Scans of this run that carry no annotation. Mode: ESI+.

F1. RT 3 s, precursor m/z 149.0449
55.0054,7 / 65.0392,9 /
73.0475,43 / 75.0267,25 /
91.0580,100 / 93.0371,40 /
97.0588,8 / 115.9702,17 /
116.9667,17 / 121.0289,35 /
121.0385,9 / 122.0111,8 /
138.9857,9 / 149.0444,52

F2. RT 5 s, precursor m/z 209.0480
95.8947,15 / 115.9698,19 /
185.9282,22 / 203.9390,100 /
209.0473,24

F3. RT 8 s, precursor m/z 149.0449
73.0474,37 / 75.0267,30 /
79.9492,10 / 91.0579,100 /
93.0372,53 / 115.9701,29 /
116.9662,13 / 121.0294,35 /
138.1396,7 / 138.9864,11 /
143.9775,10 / 149.0446,55

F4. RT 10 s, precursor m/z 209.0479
111.9452,17 / 185.9278,23 /
203.9383,100 / 209.0471,34

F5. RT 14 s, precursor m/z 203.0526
70.0656,17 / 84.0809,10 /
88.0871,13 / 116.0699,7 /
203.0527,100

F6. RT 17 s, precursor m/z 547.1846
68.0505,1 / 70.0656,1 /
86.0973,1 / 104.1073,2 /
110.0593,2 / 134.0272,3 /
136.0616,2 / 136.0764,1 /
143.0197,2 / 146.0272,2 /
161.0289,2 / 166.0860,1 /
166.9857,1 / 170.0812,4 /
185.0303,1 / 203.0535,7 /
205.0681,25 / 220.7915,4 /
223.0664,5 / 227.0386,1 /
242.9368,1 / 245.0508,3 /
265.0765,21 / 278.0689,4 /
280.0909,1 / 303.3350,2 /
347.0918,1 / 365.1050,100

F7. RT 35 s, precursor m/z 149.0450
63.9087,12 / 65.0391,19 /
73.0476,68 / 75.0268,35 /
91.0581,100 / 93.0370,57 /
121.0288,43 / 149.0447,67

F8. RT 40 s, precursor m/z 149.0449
65.0393,12 / 69.9598,7 /
73.0474,45 / 75.0267,34 /
91.0579,100 / 93.0371,38 /
121.0286,27 / 149.0443,42

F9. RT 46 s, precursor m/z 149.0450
57.0388,8 / 62.9210,10 /
73.0473,44 / 75.0266,31 /
91.0579,100 / 93.0373,49 /
115.9702,19 / 121.0286,35 /
149.0449,56

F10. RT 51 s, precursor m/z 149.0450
65.0393,19 / 73.0474,53 /
75.0268,35 / 75.1030,9 /
79.9491,11 / 91.0579,100 /
93.0373,48 / 93.0700,15 /
96.8886,9 / 104.8967,8 /
115.9698,21 / 116.9662,13 /
121.0287,39 / 121.0389,10 /
133.0144,9 / 138.9856,14 /
149.0445,42

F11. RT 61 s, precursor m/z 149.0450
65.0392,21 / 72.0546,8 /
73.0476,50 / 75.0268,20 /
91.0579,100 / 93.0367,32 /
115.9703,19 / 121.0285,80 /
121.0385,17 / 138.9857,11 /
149.0444,63

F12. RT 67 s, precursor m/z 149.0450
50.9569,7 / 65.0392,18 /
73.0475,45 / 75.0267,29 /
91.0579,100 / 93.0367,37 /
115.9702,24 / 116.9663,14 /
121.0286,73 / 121.0388,17 /
149.0440,50

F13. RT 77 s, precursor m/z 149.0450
65.0392,23 / 73.0475,48 /
75.0268,30 / 79.9498,8 /
80.9457,10 / 91.0580,100 /
93.0375,48 / 115.9701,23 /
116.9666,18 / 121.0286,56 /
121.0382,13 / 138.9859,8 /
149.0440,48

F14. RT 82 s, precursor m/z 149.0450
64.0148,8 / 73.0474,43 /
75.0266,26 / 91.0578,100 /
91.8952,7 / 93.0375,42 /
115.9701,28 / 121.0288,32 /
121.0392,10 / 138.9861,18 /
149.0447,44

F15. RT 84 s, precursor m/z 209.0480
69.0718,24 / 77.8834,23 /
95.9871,23 / 107.9293,23 /
203.9386,100 / 209.0479,34

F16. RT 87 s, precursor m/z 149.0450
65.0393,12 / 73.0474,40 /
75.0265,29 / 79.9495,13 /
91.0579,100 / 93.0368,35 /
93.0551,9 / 111.0453,8 /
115.9703,20 / 116.9663,18 /
121.0287,36 / 121.0393,10 /
123.0285,7 / 138.9858,11 /
149.0445,52

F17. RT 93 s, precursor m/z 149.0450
73.0472,39 / 75.0267,30 /
91.0578,100 / 93.0374,50 /
115.9704,16 / 116.9665,18 /
121.0286,33 / 149.0445,40

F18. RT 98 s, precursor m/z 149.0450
65.0390,16 / 73.0473,42 /
75.0268,31 / 81.0737,10 /
91.0579,100 / 93.0375,49 /
115.9702,20 / 121.0288,43 /
121.0397,12 / 138.9861,11 /
149.0448,61

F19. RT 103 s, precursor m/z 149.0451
65.0386,11 / 73.0475,45 /
75.0269,21 / 79.0158,9 /
91.0579,100 / 93.0371,47 /
115.9702,31 / 116.9662,20 /
121.0284,52 / 121.0388,18 /
121.0656,11 / 141.8907,10 /
149.0447,61

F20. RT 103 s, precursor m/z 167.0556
60.1860,19 / 65.5051,23 /
123.3365,20 / 126.2563,23 /
163.7612,26 / 167.0550,100

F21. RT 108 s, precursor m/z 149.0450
73.0473,36 / 75.0265,22 /
91.0578,100 / 93.0373,42 /
115.9701,23 / 116.9663,12 /
118.0624,8 / 121.0288,42 /
121.0379,10 / 138.9852,14 /
143.9769,8 / 149.0445,52

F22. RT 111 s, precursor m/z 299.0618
85.9907,5 / 91.0580,6 /
125.9671,4 / 189.1404,4 /
219.0985,7 / 219.1190,11 /
219.1400,9 / 266.9988,6 /
281.0537,4 / 283.0293,19 /
285.0273,12 / 299.0615,100

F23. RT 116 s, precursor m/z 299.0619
91.0579,9 / 118.9196,3 /
127.9177,4 / 208.9955,4 /
215.2660,4 / 219.0862,9 /
219.1080,9 / 248.3062,4 /
266.9977,6 / 283.0308,14 /
285.0287,11 / 299.0619,100

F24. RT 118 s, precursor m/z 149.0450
54.0008,8 / 64.8828,9 /
65.0392,18 / 73.0472,38 /
75.0268,31 / 79.9492,14 /
91.0578,100 / 93.0369,35 /
115.9702,43 / 116.9666,18 /
121.0284,36 / 121.0383,10 /
138.9859,12 / 149.0441,54

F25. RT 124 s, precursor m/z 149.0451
65.0392,10 / 73.0474,45 /
75.0268,22 / 75.8966,7 /
79.9492,7 / 91.0579,100 /
93.0371,37 / 115.9458,6 /
115.9702,23 / 121.0286,26 /
138.9863,8 / 149.0446,41

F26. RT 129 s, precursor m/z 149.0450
65.0394,8 / 73.0474,36 /
75.0267,22 / 87.0835,6 /
91.0578,100 / 93.0372,50 /
115.9703,11 / 116.9668,7 /
121.0285,28 / 133.0144,6 /
136.1390,6 / 138.9855,11 /
140.9859,6 / 149.0446,56

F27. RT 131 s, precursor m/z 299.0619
73.0471,4 / 91.0575,5 /
218.7665,21 / 218.7930,9 /
283.0298,15 / 285.0276,11 /
299.0613,100

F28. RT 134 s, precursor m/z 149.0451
65.0389,14 / 73.0474,29 /
75.0265,25 / 91.0579,100 /
93.0374,51 / 115.9700,19 /
116.9662,15 / 121.0287,30 /
137.9749,8 / 149.0446,54

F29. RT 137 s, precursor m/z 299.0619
92.9081,5 / 139.9234,5 /
267.0006,6 / 283.0301,18 /
285.0274,13 / 299.0613,100

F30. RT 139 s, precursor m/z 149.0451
65.0391,23 / 73.0474,38 /
75.0268,22 / 91.0579,100 /
93.0369,45 / 115.9703,29 /
116.9663,13 / 121.0285,40 /
138.9858,16 / 149.0451,52

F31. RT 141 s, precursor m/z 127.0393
53.0394,6 / 55.0185,11 /
57.0343,4 / 67.9356,4 /
69.0342,4 / 71.0497,10 /
80.9452,3 / 81.0338,9 /
81.0697,3 / 86.0965,3 /
99.0444,7 / 109.0286,8 /
116.9667,7 / 127.0392,100

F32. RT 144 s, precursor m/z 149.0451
65.0395,12 / 66.0446,9 /
73.0474,21 / 75.0267,24 /
91.0580,100 / 93.0372,49 /
93.0706,10 / 106.0947,10 /
115.9701,28 / 121.0285,41 /
121.0392,12 / 128.8734,9 /
149.0443,46

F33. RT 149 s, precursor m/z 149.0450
65.0390,11 / 73.0473,40 /
75.0268,25 / 79.9498,8 /
80.9452,9 / 91.0579,100 /
93.0374,50 / 115.9705,22 /
116.9664,15 / 121.0287,45 /
149.0445,53

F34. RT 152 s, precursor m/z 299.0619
67.9008,5 / 119.1568,5 /
206.1239,5 / 260.3078,6 /
266.9963,5 / 283.0281,24 /
285.0284,12 / 299.0618,100

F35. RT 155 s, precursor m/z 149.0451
65.0391,10 / 73.0474,47 /
75.0269,17 / 79.9496,12 /
80.8844,9 / 91.0580,100 /
93.0373,47 / 112.0919,9 /
115.9700,22 / 121.0290,45 /
138.9862,9 / 139.9823,13 /
143.9787,11 / 149.0446,51

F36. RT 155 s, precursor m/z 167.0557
73.0388,29 / 93.0697,35 /
167.0553,100

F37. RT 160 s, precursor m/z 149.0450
73.0474,30 / 75.0266,35 /
91.0580,100 / 93.0372,36 /
115.9702,27 / 116.9665,14 /
121.0290,61 / 121.0380,15 /
149.0445,63

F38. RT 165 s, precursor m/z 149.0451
65.0393,14 / 68.8867,10 /
73.0476,44 / 75.0265,23 /
91.0580,100 / 93.0369,37 /
95.0647,10 / 115.9701,25 /
121.0285,44 / 121.0389,13 /
135.0634,9 / 138.9862,14 /
149.0449,43

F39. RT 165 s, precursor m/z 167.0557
129.9171,39 / 139.1234,38 /
143.9782,42 / 159.9147,31 /
167.0557,100

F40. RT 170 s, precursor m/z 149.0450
65.0391,13 / 73.0037,9 /
73.0475,36 / 73.0769,10 /
75.0268,32 / 91.0580,100 /
93.0370,30 / 93.1214,10 /
115.9704,15 / 116.9663,20 /
121.0286,51 / 121.0388,16 /
149.0446,48

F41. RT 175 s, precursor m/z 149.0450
65.0392,18 / 73.0473,53 /
75.0267,38 / 91.0579,100 /
93.0370,48 / 115.9704,28 /
121.0285,44 / 121.0385,15 /
149.0444,68

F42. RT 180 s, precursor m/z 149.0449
65.0389,12 / 73.0472,32 /
75.0267,28 / 76.0916,11 /
91.0579,100 / 93.0376,47 /
114.0465,10 / 115.9699,16 /
116.9668,12 / 121.0285,48 /
138.9864,9 / 149.0445,55

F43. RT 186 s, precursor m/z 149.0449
65.0392,17 / 73.0473,47 /
75.0266,35 / 91.0577,100 /
93.0367,49 / 115.9706,18 /
121.0285,43 / 142.1617,10 /
149.0449,44

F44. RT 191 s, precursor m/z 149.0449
53.9322,9 / 73.0472,48 /
75.0266,25 / 91.0580,100 /
93.0375,54 / 115.9702,22 /
121.0285,51 / 133.0138,13 /
149.0446,60

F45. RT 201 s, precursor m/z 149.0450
63.9553,9 / 65.0393,21 /
73.0474,31 / 75.0267,30 /
85.0458,11 / 91.0579,100 /
93.0375,48 / 115.9698,15 /
121.0290,53 / 121.0377,10 /
149.0448,57

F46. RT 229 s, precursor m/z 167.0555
51.9323,32 / 149.0952,60 /
167.0556,100

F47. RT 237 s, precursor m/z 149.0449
65.0392,13 / 73.0473,44 /
75.0267,23 / 91.0578,100 /
93.0368,40 / 115.9705,16 /
121.0285,43 / 149.0446,59

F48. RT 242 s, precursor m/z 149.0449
60.0685,11 / 65.0391,12 /
73.0473,48 / 75.0267,26 /
91.0579,100 / 93.0368,33 /
106.9541,10 / 115.9697,11 /
120.1078,11 / 121.0287,64 /
121.0379,12 / 142.8405,12 /
149.0449,44

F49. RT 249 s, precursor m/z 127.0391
53.0393,5 / 55.0185,13 /
67.9352,5 / 71.0497,13 /
81.0342,7 / 81.0702,5 /
86.0963,5 / 95.1194,3 /
99.0444,9 / 99.8652,3 /
109.0281,5 / 127.0391,100

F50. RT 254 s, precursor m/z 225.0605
57.5083,52 / 81.4352,60 /
168.3663,63 / 172.3716,59 /
211.0091,100

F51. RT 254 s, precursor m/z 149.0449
65.0392,20 / 73.0473,43 /
75.0268,31 / 91.0579,100 /
93.0375,51 / 121.0285,68 /
121.0391,20 / 149.0449,44

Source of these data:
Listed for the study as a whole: Botrytis cinerea, Bacillus subtilis
Instrument: Q Exactive HF
Preparation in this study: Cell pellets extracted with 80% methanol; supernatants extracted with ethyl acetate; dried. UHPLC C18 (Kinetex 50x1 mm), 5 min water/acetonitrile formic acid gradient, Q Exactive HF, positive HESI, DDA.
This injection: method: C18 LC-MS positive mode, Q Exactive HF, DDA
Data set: Botrytis-Bacillus - Interaction
